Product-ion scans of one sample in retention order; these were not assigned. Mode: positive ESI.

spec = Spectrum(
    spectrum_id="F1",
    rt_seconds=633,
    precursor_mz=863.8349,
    peak_mz=[549.4867,550.4907,561.4888,562.4882,563.5024,564.5071,565.5186,566.5217,575.5023,576.5064,577.5183,578.5221,589.5187,590.5218,591.5348,592.5378,603.5333,604.5376,606.5530,618.5527,846.7592,861.0385],
    intensity=[5,9,10,20,51,96,33,61,29,61,25,52,44,100,6,15,17,39,4,5,9,4]
)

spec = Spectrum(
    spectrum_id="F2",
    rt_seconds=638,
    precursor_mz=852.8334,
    peak_mz=[549.4882,550.4914,551.5005,552.5060,553.5098,577.5175,578.5221,579.5253,580.5387,581.5380,606.5535,607.5569,835.7703],
    intensity=[3,10,27,51,54,24,83,100,4,6,3,6,4]
)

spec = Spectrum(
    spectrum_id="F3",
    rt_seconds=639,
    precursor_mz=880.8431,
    peak_mz=[575.4998,576.5071,577.5132,578.5170,579.5225,580.5300,581.5342,582.5423,583.5482,603.5314,604.5386,605.5401,606.5435,607.5489,623.4997,863.7975,876.8051],
    intensity=[7,6,28,53,98,100,78,16,9,9,15,52,72,50,3,5,5]
)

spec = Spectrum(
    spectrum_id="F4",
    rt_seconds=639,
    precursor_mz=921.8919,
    peak_mz=[88.1128,89.1174,327.2259,579.5298,650.5109,665.4686,881.7516,881.8175,918.9067],
    intensity=[100,18,5,7,7,5,77,8,4]
)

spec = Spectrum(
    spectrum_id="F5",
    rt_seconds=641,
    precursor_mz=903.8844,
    peak_mz=[263.2368,265.2524,339.2891,576.5072,577.5186,578.5226,601.5187,602.5221,603.5335,604.5369,605.5511,606.5524,629.5507,630.5543,868.7836,886.7945,900.9396],
    intensity=[4,4,3,5,3,6,48,70,72,100,43,61,5,12,5,34,5]
)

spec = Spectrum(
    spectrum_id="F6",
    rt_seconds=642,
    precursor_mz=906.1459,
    peak_mz=[576.5071,601.5224,602.5236,603.5270,604.5336,605.5426,606.5466,607.5570,608.5587,631.5640,632.5651,888.7986],
    intensity=[6,6,27,61,93,100,100,43,42,6,7,19]
)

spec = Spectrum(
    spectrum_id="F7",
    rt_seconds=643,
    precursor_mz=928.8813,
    peak_mz=[289.2520,339.2904,577.5193,579.5351,599.5031,601.5191,603.5344,605.5502,627.5342,629.5502,631.5659,633.5811,655.5657,893.7961,911.8062,925.8572],
    intensity=[7,3,10,8,16,38,33,53,69,100,57,5,21,11,56,5]
)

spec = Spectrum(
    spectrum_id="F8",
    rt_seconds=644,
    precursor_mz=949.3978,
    peak_mz=[102.1277,611.8762,612.8772,612.9026,613.9036,613.9312,643.9399,644.9440,645.9529,646.9506,830.6994,863.7394,864.7579,889.6982,889.7401,949.4058],
    intensity=[7,2,7,5,7,2,4,34,18,2,2,2,14,6,6,100]
)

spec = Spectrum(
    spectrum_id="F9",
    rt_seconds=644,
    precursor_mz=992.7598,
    peak_mz=[577.5241,615.5115,617.5436,645.5838,679.5723,693.5919,890.7722,907.7695,910.7692,910.7950,934.7880,934.8168,975.8156,975.8471,975.8771,989.6125,992.7585],
    intensity=[4,2,2,3,3,1,2,46,3,5,13,6,5,3,2,2,100]
)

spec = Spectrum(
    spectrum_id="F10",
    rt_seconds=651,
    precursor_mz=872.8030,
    peak_mz=[254.2849,575.4978,587.5015,589.5165,599.4905,601.5198,615.5372,855.7747],
    intensity=[3,6,9,12,4,100,20,3]
)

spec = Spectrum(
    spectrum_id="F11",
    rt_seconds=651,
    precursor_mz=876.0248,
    peak_mz=[255.2844,337.2838,575.5102,575.5327,575.5648,576.4810,576.5051,576.5242,576.5444,576.5703,577.5150,577.5420,577.5676,578.5353,578.5852,588.5335,588.5586,589.5161,589.5497,590.5608,592.5370,601.4979,601.5302,602.5272,603.5167,603.5467,604.5117,604.5222,604.5365,840.7845,858.7856],
    intensity=[4,3,34,7,14,5,25,26,29,3,23,25,14,100,3,9,5,6,5,21,9,9,27,88,8,8,6,8,21,4,37]
)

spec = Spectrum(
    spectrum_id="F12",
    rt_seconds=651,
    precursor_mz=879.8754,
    peak_mz=[577.5185,578.5220,579.5339,580.5370,605.5504,606.5536,862.7942,876.9997],
    intensity=[67,100,64,98,51,93,6,5]
)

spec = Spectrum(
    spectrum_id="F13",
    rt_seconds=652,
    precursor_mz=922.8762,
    peak_mz=[74.1000,88.1136,575.5144,577.5557,623.4901,625.5098,625.5411,637.5280,639.5351,639.5538,651.5113,651.5358,665.5207,665.5511,665.5746,840.7502,840.7907,922.8687],
    intensity=[2,9,3,2,3,3,2,3,2,2,3,26,1,16,2,10,1,100]
)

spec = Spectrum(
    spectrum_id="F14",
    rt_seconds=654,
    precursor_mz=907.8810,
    peak_mz=[59.0623,577.5171,578.5219,603.5336,604.5405,605.5415,606.5491,607.5581,608.5639,609.5749,610.5793,633.5789,634.5809,890.8153,904.9498],
    intensity=[15,13,20,12,38,94,100,80,80,20,16,12,18,6,4]
)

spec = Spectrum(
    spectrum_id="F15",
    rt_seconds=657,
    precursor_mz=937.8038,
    peak_mz=[88.1126,89.1159,591.5666,592.5690,624.4985,625.5124,626.5184,638.5572,651.5318,652.5371,653.5498,654.5507,679.5656,680.5676,871.7798,920.8125],
    intensity=[36,3,10,17,4,4,7,5,51,100,14,27,28,72,9,13]
)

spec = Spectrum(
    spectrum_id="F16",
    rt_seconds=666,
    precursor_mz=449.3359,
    peak_mz=[59.0638,84.0850,90.0789,102.1230],
    intensity=[100,16,22,30]
)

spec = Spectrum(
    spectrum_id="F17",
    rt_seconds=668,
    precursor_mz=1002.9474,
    peak_mz=[88.1122,100.1103,629.5557,841.7589,868.7800,901.7881,901.8354,917.7965,920.7842,920.7981,920.8349,942.9589,943.7691,944.7806,984.9411,984.9614,984.9880,986.0536,1002.9344],
    intensity=[13,1,1,2,1,2,1,3,3,2,2,1,4,3,2,2,1,1,100]
)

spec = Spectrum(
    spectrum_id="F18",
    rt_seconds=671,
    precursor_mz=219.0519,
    peak_mz=[54.9865,98.9755,158.9954,159.0326],
    intensity=[12,100,17,30]
)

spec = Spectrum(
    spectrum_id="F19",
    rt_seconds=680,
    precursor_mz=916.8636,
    peak_mz=[549.4615,563.5410,565.5540,575.5238,577.5178,587.5426,589.5564,591.5748,593.5823,601.5085,601.5301,603.5303,612.8807,615.5646,615.5896,617.5411,617.5842,619.5994,621.6191,621.6495,629.5366,629.5634,631.5640,633.5764,643.6030,645.6068,645.6238,657.5851,659.5793,659.5989,671.6253,821.4761,851.5598,899.8138,899.8472,916.8550],
    intensity=[1,1,19,2,4,3,3,1,6,2,3,2,1,7,3,1,12,15,6,1,2,3,4,1,19,2,3,5,2,1,1,1,1,4,11,100]
)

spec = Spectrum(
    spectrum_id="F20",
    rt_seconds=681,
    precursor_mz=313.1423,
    peak_mz=[91.0541,105.0280,149.0224,205.0840,252.9912,269.0342,296.1902],
    intensity=[68,8,100,21,7,12,4]
)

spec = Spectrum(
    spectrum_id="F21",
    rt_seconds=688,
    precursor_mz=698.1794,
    peak_mz=[521.1434,594.1679,638.1589,656.1672,698.1799],
    intensity=[11,16,100,4,49]
)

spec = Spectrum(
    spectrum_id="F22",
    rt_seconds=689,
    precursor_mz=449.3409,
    peak_mz=[59.0628,59.0836,102.1283,187.0301,389.2688,432.3040,449.3445],
    intensity=[45,3,3,2,3,7,100]
)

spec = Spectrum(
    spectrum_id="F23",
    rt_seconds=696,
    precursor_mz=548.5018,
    peak_mz=[102.1334,107.0487,149.0596,163.1078,167.0712,205.1221,219.1707,313.2368,377.1271,419.3551,475.4009,475.4210,489.2563,513.3571,531.3386,531.4764,548.5057],
    intensity=[3,25,41,9,17,8,7,6,4,98,40,78,12,16,10,26,100]
)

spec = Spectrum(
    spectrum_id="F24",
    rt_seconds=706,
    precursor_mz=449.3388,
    peak_mz=[59.0628,366.2114,449.3409],
    intensity=[49,2,100]
)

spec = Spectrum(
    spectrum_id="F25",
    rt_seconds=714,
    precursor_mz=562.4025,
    peak_mz=[88.1132,414.2697,562.3989],
    intensity=[30,2,100]
)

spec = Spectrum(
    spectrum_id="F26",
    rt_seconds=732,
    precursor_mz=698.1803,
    peak_mz=[521.1378,594.1685,638.1578,656.1652,698.1802],
    intensity=[12,18,100,7,54]
)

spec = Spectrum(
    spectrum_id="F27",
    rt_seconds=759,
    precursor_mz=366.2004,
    peak_mz=[88.1126,139.0142,201.0459,223.1067,263.0155,279.0931,282.1835,324.1986,331.2657,366.1993],
    intensity=[44,3,13,5,6,100,5,3,5,44]
)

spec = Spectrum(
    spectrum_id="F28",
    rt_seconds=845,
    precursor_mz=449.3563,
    peak_mz=[59.0626],
    intensity=[100]
)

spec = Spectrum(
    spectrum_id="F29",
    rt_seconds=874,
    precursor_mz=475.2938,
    peak_mz=[251.0467,256.9602,295.1959,307.1075,353.1413,363.1716,415.1474,415.2676,419.2368,475.2946],
    intensity=[24,6,12,41,15,72,32,15,36,100]
)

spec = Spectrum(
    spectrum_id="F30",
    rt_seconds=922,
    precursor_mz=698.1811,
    peak_mz=[521.1422,594.1644,638.1567,656.1740,698.1800],
    intensity=[13,19,100,7,55]
)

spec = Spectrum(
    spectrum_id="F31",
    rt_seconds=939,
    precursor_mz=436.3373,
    peak_mz=[88.1102,102.1286,149.0230,167.0352,261.1527,279.1562,391.2832,419.3073,419.3307,436.3408],
    intensity=[9,6,79,12,5,8,80,6,9,100]
)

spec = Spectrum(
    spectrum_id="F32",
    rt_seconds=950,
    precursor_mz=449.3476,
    peak_mz=[59.0627],
    intensity=[100]
)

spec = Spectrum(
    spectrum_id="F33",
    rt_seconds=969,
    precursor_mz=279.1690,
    peak_mz=[98.9758,149.0226,158.9957,159.0321,201.0463,219.0537,219.0899],
    intensity=[100,32,46,65,15,19,18]
)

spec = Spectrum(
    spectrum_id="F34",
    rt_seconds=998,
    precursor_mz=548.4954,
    peak_mz=[102.1282,107.0493,149.0591,163.1090,167.0687,205.1223,419.3513,475.4156,489.2563,513.3455,531.3499,531.4782],
    intensity=[4,15,42,5,19,3,84,100,7,5,9,14]
)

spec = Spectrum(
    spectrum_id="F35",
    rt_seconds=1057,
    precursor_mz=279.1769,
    peak_mz=[98.9758,149.0228,158.9949,159.0322,201.0457,219.0535,219.0895],
    intensity=[100,28,35,64,14,20,14]
)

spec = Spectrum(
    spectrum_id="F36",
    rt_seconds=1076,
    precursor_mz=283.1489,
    peak_mz=[64.9835,96.9542,102.9681,102.9783,112.0398,114.9610,127.0892,139.0438,143.0170,162.9892,163.0234,171.0208,178.9326,181.0601,181.9775,182.0941,199.1153,200.9658,222.9887,223.0095,223.0428,223.1063,224.1058,227.0807,227.1024,237.1637,239.0574,266.1043,283.1517],
    intensity=[4,10,43,13,4,100,15,5,4,13,51,24,6,5,3,5,5,5,16,7,18,22,14,27,6,7,5,6,73]
)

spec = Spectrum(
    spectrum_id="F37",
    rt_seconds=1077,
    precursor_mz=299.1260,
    peak_mz=[57.0694,96.9498,98.9750,99.0530,112.9312,130.9373,136.9221,140.9756,153.0107,177.9493,178.9576,186.9977,194.9245,196.9174,216.9509,218.9361,219.0499,238.9149,238.9629,243.0633,280.9302,299.1236],
    intensity=[3,20,5,3,3,81,16,4,7,3,4,100,6,9,28,3,6,4,9,33,4,48]
)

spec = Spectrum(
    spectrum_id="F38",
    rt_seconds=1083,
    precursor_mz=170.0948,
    peak_mz=[65.0403,66.0513,83.0603,92.0508,93.0577,111.0860,128.0447,128.0746,128.0854,142.0645,152.0737,153.0701,153.1268,154.0574,170.0961],
    intensity=[7,4,1,6,31,2,14,2,6,1,2,6,4,4,100]
)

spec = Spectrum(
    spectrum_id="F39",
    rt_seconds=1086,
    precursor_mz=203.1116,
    peak_mz=[60.0477,82.9984,101.0091,101.9504,102.0886,102.0958,111.0032,142.9758,143.0174,143.0542,161.0636,161.9632,162.0078,168.1064,203.1129],
    intensity=[3,100,73,9,4,3,6,4,25,86,3,7,6,7,37]
)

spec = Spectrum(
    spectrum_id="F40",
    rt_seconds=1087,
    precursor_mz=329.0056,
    peak_mz=[98.9843,174.9910,176.9908,251.0024,252.9953,270.1469,329.0056],
    intensity=[100,45,24,16,35,3,79]
)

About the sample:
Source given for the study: Homo sapiens
Dataset: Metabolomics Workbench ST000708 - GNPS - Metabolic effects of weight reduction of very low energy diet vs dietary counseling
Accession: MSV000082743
